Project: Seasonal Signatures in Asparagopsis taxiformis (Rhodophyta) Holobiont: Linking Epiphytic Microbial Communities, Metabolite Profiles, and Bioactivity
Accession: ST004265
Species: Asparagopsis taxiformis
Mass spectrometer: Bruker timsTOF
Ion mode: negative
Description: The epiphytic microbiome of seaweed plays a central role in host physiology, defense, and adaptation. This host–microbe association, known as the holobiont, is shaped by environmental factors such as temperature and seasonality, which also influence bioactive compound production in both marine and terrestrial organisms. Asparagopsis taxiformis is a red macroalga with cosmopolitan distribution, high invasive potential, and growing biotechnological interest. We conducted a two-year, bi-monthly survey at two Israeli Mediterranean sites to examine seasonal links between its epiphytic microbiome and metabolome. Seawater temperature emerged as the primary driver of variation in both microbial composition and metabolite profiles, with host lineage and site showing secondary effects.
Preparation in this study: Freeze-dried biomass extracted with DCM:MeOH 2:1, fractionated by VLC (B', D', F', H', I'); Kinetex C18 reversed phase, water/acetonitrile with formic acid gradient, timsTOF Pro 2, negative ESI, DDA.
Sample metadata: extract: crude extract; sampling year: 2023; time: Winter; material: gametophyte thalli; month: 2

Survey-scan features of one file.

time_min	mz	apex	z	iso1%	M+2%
0.21	255.2334	1.6e3	-	-	-
0.26	143.9158	1.9e3	-	-	-
0.34	204.9709	1.2e3	-	-	-
0.48	146.9066	4.2e3	-	-	-
0.48	148.9044	3.8e3	-	-	-
0.48	142.9175	3.5e3	-	-	-
0.51	104.9750	4.2e3	-	-	-
0.51	156.8470	4.1e3	-	-	-
0.51	131.0463	4.0e3	-	-	-
0.54	182.8857	4.2e3	-	-	-
0.54	518.9969	4.1e3	-	-	-
0.54	184.8834	4.0e3	-	-	-
0.54	499.0039	3.9e3	-	-	-
0.54	475.0469	3.4e3	-	-	-
0.54	267.0738	3.3e3	-	-	-
0.54	340.8980	3.3e3	-	-	-
0.54	496.9510	2.5e3	-	-	-
0.57	302.9343	4.2e3	-	-	-
0.57	173.0310	3.9e3	-	-	-
0.60	433.0639	3.8e3	-	-	-
0.60	493.0755	3.8e3	-	-	-
0.60	321.0688	2.8e3	-	-	-
0.60	110.9410	2.0e3	-	-	-
0.63	236.9929	3.1e3	-	-	-
0.63	220.9965	3.1e3	-	-	-
0.63	115.0252	2.7e3	-	-	-
0.66	374.9930	3.6e3	-	-	-
0.66	132.9825	2.8e3	-	-	-
0.66	392.7665	2.7e3	-	-	-
0.69	260.8590	2.3e3	-	-	-
0.69	258.8614	1.4e3	-	-	-
0.71	162.9805	2.7e3	-	-	-
0.71	213.8512	1.6e3	-	-	-
0.71	217.8469	1.6e3	-	-	-
0.74	142.9489	3.6e3	-	-	-
0.74	215.8495	3.2e3	-	-	-
0.74	394.6573	2.1e3	-	-	-
0.77	388.6641	1.6e3	-	-	-
0.80	263.8356	3.0e3	-	-	-
0.83	261.8387	4.0e3	-	-	-
0.88	254.8181	2.4e3	-	-	-
0.90	439.6479	4.1e3	-	-	-
0.90	311.7454	1.8e3	-	-	-
0.94	435.6526	2.5e3	-	-	-
1.10	563.5543	3.8e3	-	-	-
1.10	261.8392	1.3e3	-	-	-
1.15	172.8835	1.4e3	-	-	-
1.33	170.8857	1.2e3	-	-	-
1.35	372.8231	1.3e3	-	-	-
1.42	178.9255	1.4e3	-	-	-
1.47	161.9182	1.9e3	-	-	-
1.47	404.7249	1.6e3	-	-	-
1.49	122.9411	4.1e3	-	-	-
1.49	164.9090	2.4e3	-	-	-
1.52	176.9286	1.6e3	-	-	-
1.55	124.9381	3.2e3	-	-	-
1.55	218.8312	1.2e3	-	-	-
1.57	159.9211	2.2e3	-	-	-
1.64	531.6301	2.0e3	-	-	-
1.66	255.2333	1.5e3	-	-	-
1.70	224.8362	1.5e3	-	-	-
1.77	292.7738	1.0e3	-	-	-
1.85	446.6407	2.9e3	-	-	-
1.85	227.8308	2.5e3	-	-	-
1.90	166.8977	2.4e3	-	-	-
1.90	218.8315	1.3e3	-	-	-
1.90	224.8360	1.2e3	-	-	-
2.05	244.9321	3.0e3	-	-	-
2.16	202.8674	3.2e3	-	-	-
2.16	206.8624	2.8e3	-	-	-
2.36	230.8115	3.4e3	-	-	-
2.41	128.8934	2.9e3	-	-	-
2.43	184.9240	1.9e3	-	-	-
2.45	228.8135	3.7e3	-	-	-
2.45	255.2336	1.4e3	-	-	-
2.45	186.9207	1.2e3	-	-	-
2.48	180.8422	1.3e3	-	-	-
2.50	218.8312	1.8e3	-	-	-
2.57	214.8354	1.4e3	-	-	-
2.62	172.8836	1.4e3	-	-	-
2.65	296.7420	1.9e3	-	-	-
2.72	394.8508	1.2e3	-	-	-
2.79	178.8444	1.5e3	-	-	-
2.79	398.7109	1.3e3	-	-	-
2.83	138.8754	1.3e3	-	-	-
2.86	294.7441	1.7e3	-	-	-
2.88	255.2333	1.5e3	-	-	-
2.89	254.7499	4.3e3	-	-	-
2.93	358.7162	1.6e3	-	-	-
2.98	246.9294	1.5e3	-	-	-
3.01	398.7094	1.2e3	-	-	-
3.07	118.9538	1.2e3	-	-	-
3.13	324.7279	2.7e3	-	-	-
3.13	400.7083	1.6e3	-	-	-
3.17	248.8150	4.3e3	-	-	-
3.25	354.7205	3.0e3	-	-	-
3.32	294.7437	1.5e3	-	-	-
3.39	147.9528	1.1e3	-	-	-
3.41	356.7183	3.1e3	-	-	-
3.43	250.8127	3.5e3	-	-	-
3.43	255.2334	1.4e3	-	-	-
3.46	118.9534	1.2e3	-	-	-
3.51	246.9286	1.7e3	-	-	-
3.53	246.8172	2.2e3	-	-	-
3.60	398.7111	1.2e3	-	-	-
3.61	192.8788	4.2e3	-	-	-
3.61	138.8753	1.4e3	-	-	-
3.63	196.8731	2.9e3	-	-	-
3.65	294.7435	1.4e3	-	-	-
3.80	156.9433	1.9e3	-	-	-
3.87	204.9134	1.0e3	-	-	-
3.94	434.8450	1.2e3	-	-	-
3.99	274.8209	1.9e3	-	-	-
4.06	180.8427	1.4e3	-	-	-
4.09	174.9926	1.5e3	-	-	-
4.13	194.9061	1.9e3	-	-	-
4.15	162.9601	1.4e3	-	-	-
4.16	288.8873	1.8e3	-	-	-
4.18	118.8906	1.4e3	-	-	-
4.20	242.8207	2.9e3	-	-	-
4.27	180.8422	1.4e3	-	-	-
4.27	324.7276	1.2e3	-	-	-
4.28	222.9153	4.2e3	-	-	-
4.30	420.1874	2.7e3	-	-	-
4.30	246.9297	1.5e3	-	-	-
4.33	255.2335	1.4e3	-	-	-
4.37	394.8514	2.8e3	-	-	-
4.44	253.0935	1.3e3	-	-	-
4.45	437.1933	1.9e3	-	-	-
4.45	306.8981	1.4e3	-	-	-
4.49	180.8425	1.5e3	-	-	-
4.52	350.8707	1.3e3	-	-	-
4.56	118.8907	1.3e3	-	-	-
4.56	500.8157	1.1e3	-	-	-
4.59	288.8084	1.4e3	-	-	-
4.61	328.8800	3.0e3	-	-	-
4.61	312.8233	1.2e3	-	-	-
4.63	416.8428	1.3e3	-	-	-
4.66	117.9288	1.4e3	-	-	-
4.68	144.9650	1.3e3	-	-	-
4.76	434.8446	1.4e3	-	-	-
4.80	440.8610	1.3e3	-	-	-
4.80	244.9059	1.2e3	-	-	-
4.93	156.0668	2.8e3	-	-	-
4.93	138.8753	2.4e3	-	-	-
4.93	452.6298	1.9e3	-	-	-
4.97	310.8782	1.1e3	-	-	-
5.01	182.9890	1.4e3	-	-	-
5.05	154.1239	3.4e3	-	-	-
5.05	299.0451	1.9e3	-	-	-
5.09	306.7840	1.5e3	-	-	-
5.11	460.6349	2.3e3	-	-	-
5.13	458.6371	1.4e3	-	-	-
5.15	284.8150	3.8e3	-	-	-
5.15	140.9377	2.8e3	-	-	-
5.15	238.8855	2.1e3	-	-	-
5.15	506.6605	2.1e3	-	-	-
5.15	504.6618	2.0e3	-	-	-
5.15	126.9222	1.6e3	-	-	-
5.15	434.8455	1.2e3	-	-	-
5.17	138.9403	3.5e3	-	-	-
5.19	344.7407	2.2e3	-	-	-
5.19	254.7503	2.1e3	-	-	-
5.19	180.8423	1.9e3	-	-	-
5.19	350.7346	1.8e3	-	-	-
5.19	248.7561	1.6e3	-	-	-
5.21	178.8444	2.0e3	-	-	-
5.21	418.7200	1.8e3	-	-	-
5.23	332.7196	2.6e3	-	-	-
5.25	284.7420	1.9e3	-	-	-
5.25	288.7385	1.6e3	-	-	-
5.27	322.7715	3.8e3	-	-	-
5.27	286.7404	3.7e3	-	-	-
5.27	324.7690	3.4e3	-	-	-
5.29	460.6716	3.9e3	-	-	-
5.29	456.6760	3.8e3	-	-	-
5.29	394.7252	3.7e3	-	-	-
5.29	434.6295	3.4e3	-	-	-
5.29	476.6212	3.1e3	-	-	-
5.29	436.6269	3.0e3	-	-	-
5.29	410.6296	3.0e3	-	-	-
5.29	261.0601	2.9e3	-	-	-
5.29	242.7499	2.6e3	-	-	-
5.29	500.5809	2.6e3	-	-	-
5.31	480.6176	4.2e3	-	-	-
5.31	236.7559	3.8e3	-	-	-
5.31	194.8043	3.3e3	-	-	-
5.31	432.6307	2.6e3	-	-	-
5.31	333.1472	2.2e3	-	-	-
5.31	196.8018	2.0e3	-	-	-
5.31	136.8777	1.8e3	-	-	-
5.33	315.1357	1.9e3	-	-	-
5.33	301.0524	1.4e3	-	-	-
5.33	156.9435	1.2e3	-	-	-
5.36	286.7942	3.4e3	-	-	-
5.36	221.0675	3.2e3	-	-	-
5.36	312.8233	1.8e3	-	-	-
5.39	540.5439	3.2e3	-	-	-
5.39	538.5459	3.0e3	-	-	-
5.39	394.7742	1.8e3	-	-	-
5.41	288.8863	1.3e3	-	-	-
5.43	500.1243	3.3e3	-	-	-
5.43	546.1131	3.2e3	-	-	-
5.43	498.1263	3.2e3	-	-	-
5.43	480.1747	2.2e3	-	-	-
5.43	144.9651	1.7e3	-	-	-
5.46	310.7710	3.0e3	-	-	-
5.46	312.7686	2.3e3	-	-	-
5.46	331.1304	1.2e3	-	-	-
5.48	355.1505	2.6e3	-	-	-
5.50	460.6719	3.1e3	-	-	-
5.53	202.0510	2.8e3	-	-	-
5.54	494.5922	4.2e3	-	-	-
5.56	492.5948	4.2e3	-	-	-
5.56	257.9425	2.6e3	-	-	-
5.56	490.5967	2.1e3	-	-	-
5.56	717.4929	1.4e3	-	-	-
5.56	299.1636	1.4e3	-	-	-
5.58	500.6843	2.3e3	-	-	-
5.58	671.5042	1.6e3	-	-	-
5.58	498.6862	1.5e3	-	-	-
5.58	719.4902	1.4e3	-	-	-
5.58	118.9117	1.1e3	-	-	-
5.63	357.9939	3.4e3	-	-	-
5.65	359.9927	3.0e3	-	-	-
5.65	100.9858	2.2e3	-	-	-
5.65	458.7872	2.1e3	-	-	-
5.65	310.8781	1.4e3	-	-	-
5.67	330.8750	4.3e3	-	-	-
5.67	460.7841	3.0e3	-	-	-
5.67	334.8693	2.2e3	-	-	-
5.70	442.6423	3.6e3	-	-	-
5.72	211.8945	2.2e3	-	-	-
5.72	209.8968	1.7e3	-	-	-
5.74	162.9602	2.2e3	-	-	-
5.76	463.7062	3.9e3	-	-	-
5.76	216.8333	1.6e3	-	-	-
5.76	467.7014	1.4e3	-	-	-
5.78	536.5847	3.4e3	-	-	-
5.78	544.5764	3.1e3	-	-	-
5.79	397.8183	3.8e3	-	-	-
5.79	383.8392	3.7e3	-	-	-
5.79	244.9062	1.7e3	-	-	-
5.79	116.8935	1.4e3	-	-	-
5.81	431.0474	2.5e3	-	-	-
5.81	253.0934	1.7e3	-	-	-
5.85	446.8605	2.8e3	-	-	-
5.85	102.0561	2.0e3	-	-	-
5.85	350.8707	1.5e3	-	-	-
5.85	120.9097	1.2e3	-	-	-
5.88	374.6709	2.7e3	-	-	-
5.90	400.8685	3.6e3	-	-	-
5.92	578.5948	4.3e3	-	-	-
5.92	580.5925	3.6e3	-	-	-
5.92	312.9147	3.4e3	-	-	-
5.94	370.6750	3.0e3	-	-	-
5.94	576.5965	2.0e3	-	-	-
5.94	582.5904	1.8e3	-	-	-
5.96	372.6730	4.2e3	-	-	-
5.96	440.8610	1.9e3	-	-	-
5.96	136.8775	1.5e3	-	-	-
5.98	204.9135	2.7e3	-	-	-
5.98	316.8760	1.7e3	-	-	-
6.00	138.9404	1.8e3	-	-	-
6.04	326.7654	4.1e3	-	-	-
6.04	255.1605	4.0e3	-	-	-
6.04	171.1390	3.7e3	-	-	-
6.04	544.7821	3.6e3	-	-	-
6.04	543.7835	3.3e3	-	-	-
6.04	260.9369	2.7e3	-	-	-
6.04	248.8149	1.7e3	-	-	-
6.07	532.5486	3.4e3	-	-	-
6.07	262.9336	2.0e3	-	-	-
6.07	314.8790	1.6e3	-	-	-
6.10	452.6396	3.0e3	-	-	-
6.10	224.8776	2.3e3	-	-	-
6.10	304.8043	1.6e3	-	-	-
6.10	206.8312	1.4e3	-	-	-
6.16	408.6716	4.1e3	-	-	-
6.16	416.6633	3.9e3	-	-	-
6.16	299.1628	3.0e3	-	-	-
6.16	194.0826	1.4e3	-	-	-
6.16	164.8993	1.2e3	-	-	-
6.19	180.8422	2.1e3	-	-	-
6.21	230.8114	3.6e3	-	-	-
6.21	178.8444	2.4e3	-	-	-
6.21	120.9094	1.5e3	-	-	-
6.23	228.8135	3.5e3	-	-	-
6.23	294.7626	3.5e3	-	-	-
6.23	254.7503	2.3e3	-	-	-
6.23	248.7560	2.3e3	-	-	-
6.25	240.8336	3.1e3	-	-	-
6.25	250.8127	1.3e3	-	-	-
6.28	352.2139	3.8e3	-	-	-
6.28	616.4931	3.7e3	-	-	-
6.28	197.1187	3.0e3	-	-	-
6.28	622.4873	2.9e3	-	-	-
6.32	269.2129	3.0e3	-	-	-
6.33	456.6403	3.9e3	-	-	-
6.33	520.5525	2.9e3	-	-	-
6.33	712.5139	2.6e3	-	-	-
6.33	458.6380	2.6e3	-	-	-
6.33	710.5158	2.3e3	-	-	-
6.33	184.8637	1.5e3	-	-	-
6.33	241.2173	1.1e3	-	-	-
6.35	292.7647	3.4e3	-	-	-
6.35	350.8702	1.2e3	-	-	-
6.37	140.9783	2.9e3	-	-	-
6.37	666.5945	2.4e3	-	-	-
6.39	260.1953	3.0e3	-	-	-
6.39	668.5906	2.0e3	-	-	-
6.39	340.7507	1.4e3	-	-	-
6.42	103.0037	1.8e3	-	-	-
6.44	546.8753	1.5e3	-	-	-
6.47	267.1969	1.2e3	-	-	-
6.51	290.7677	1.4e3	-	-	-
6.52	669.3168	3.0e3	-	-	-
6.52	138.8754	1.6e3	-	-	-
6.52	180.8422	1.3e3	-	-	-
6.54	416.8484	3.3e3	-	-	-
6.54	178.8445	1.6e3	-	-	-
6.56	418.6615	3.4e3	-	-	-
6.56	240.7924	1.8e3	-	-	-
6.56	144.9649	1.6e3	-	-	-
6.58	662.6164	2.1e3	-	-	-
6.58	271.2280	1.8e3	-	-	-
6.58	255.2338	1.4e3	-	-	-
6.60	170.8451	1.4e3	-	-	-
6.64	425.1584	2.5e3	-	-	-
6.64	544.9675	2.3e3	-	-	-
6.64	467.0917	2.3e3	-	-	-
6.64	218.8314	1.8e3	-	-	-
6.66	420.6595	3.6e3	-	-	-
6.66	513.0784	2.9e3	-	-	-
6.66	145.0509	2.8e3	-	-	-
6.66	242.7904	1.9e3	-	-	-
6.66	465.0928	1.9e3	-	-	-
6.68	424.6676	3.4e3	-	-	-
6.68	367.2162	3.2e3	-	-	-
6.68	273.2075	1.4e3	-	-	-
6.70	236.7559	4.2e3	-	-	-
6.70	242.7501	4.0e3	-	-	-
6.70	350.2340	4.0e3	-	-	-
6.70	422.6674	2.8e3	-	-	-
6.72	328.2506	2.2e3	-	-	-
6.74	214.8938	3.7e3	-	-	-
6.76	212.8966	2.9e3	-	-	-
6.78	174.8413	1.4e3	-	-	-
6.79	244.9057	1.2e3	-	-	-
6.83	601.2464	1.6e3	-	-	-
6.87	276.1414	3.1e3	-	-	-
6.87	704.9165	2.1e3	-	-	-
6.87	702.9205	1.6e3	-	-	-
6.87	334.7261	1.4e3	-	-	-
6.89	559.0678	2.4e3	-	-	-
6.89	596.6533	2.1e3	-	-	-
6.89	260.8421	2.1e3	-	-	-
6.89	466.6472	1.5e3	-	-	-
6.89	332.7280	1.5e3	-	-	-
6.91	288.8367	4.0e3	-	-	-
6.91	284.8406	3.3e3	-	-	-
6.91	603.2626	2.9e3	-	-	-
6.91	256.8462	2.4e3	-	-	-
6.91	326.1879	2.3e3	-	-	-
6.91	351.1618	1.6e3	-	-	-
6.94	293.2127	2.8e3	-	-	-
6.94	224.8780	2.4e3	-	-	-
6.98	503.2391	3.4e3	-	-	-
6.98	318.2189	3.1e3	-	-	-
7.00	515.7825	1.7e3	-	-	-
7.00	878.8178	1.6e3	-	-	-
7.03	637.2876	3.5e3	-	-	-
7.03	659.2705	3.2e3	-	-	-
7.03	715.1429	3.0e3	-	-	-
7.03	297.2438	2.4e3	-	-	-
7.03	705.2124	2.0e3	-	-	-
7.05	336.9855	3.6e3	-	-	-
7.05	464.7295	3.4e3	-	-	-
7.05	380.8081	2.2e3	-	-	-
7.05	357.0771	1.9e3	-	-	-
7.05	283.1488	1.6e3	-	-	-
7.08	563.0373	4.1e3	-	-	-
7.08	705.2931	4.0e3	-	-	-
7.08	567.0319	3.7e3	-	-	-
7.08	505.2549	3.0e3	-	-	-
7.08	144.9649	1.4e3	-	-	-
7.10	274.1817	2.4e3	-	-	-
7.13	618.6750	3.1e3	-	-	-
7.13	620.6720	3.0e3	-	-	-
7.13	616.6762	1.9e3	-	-	-
7.17	397.2269	2.7e3	-	-	-
7.19	328.8813	3.1e3	-	-	-
7.19	631.2952	2.6e3	-	-	-
7.19	714.9290	1.7e3	-	-	-
7.21	605.3547	2.4e3	-	-	-
7.21	330.8790	1.4e3	-	-	-
7.24	443.2091	3.3e3	-	-	-
7.24	518.7402	3.0e3	-	-	-
7.24	326.8835	2.3e3	-	-	-
7.24	312.9146	1.6e3	-	-	-
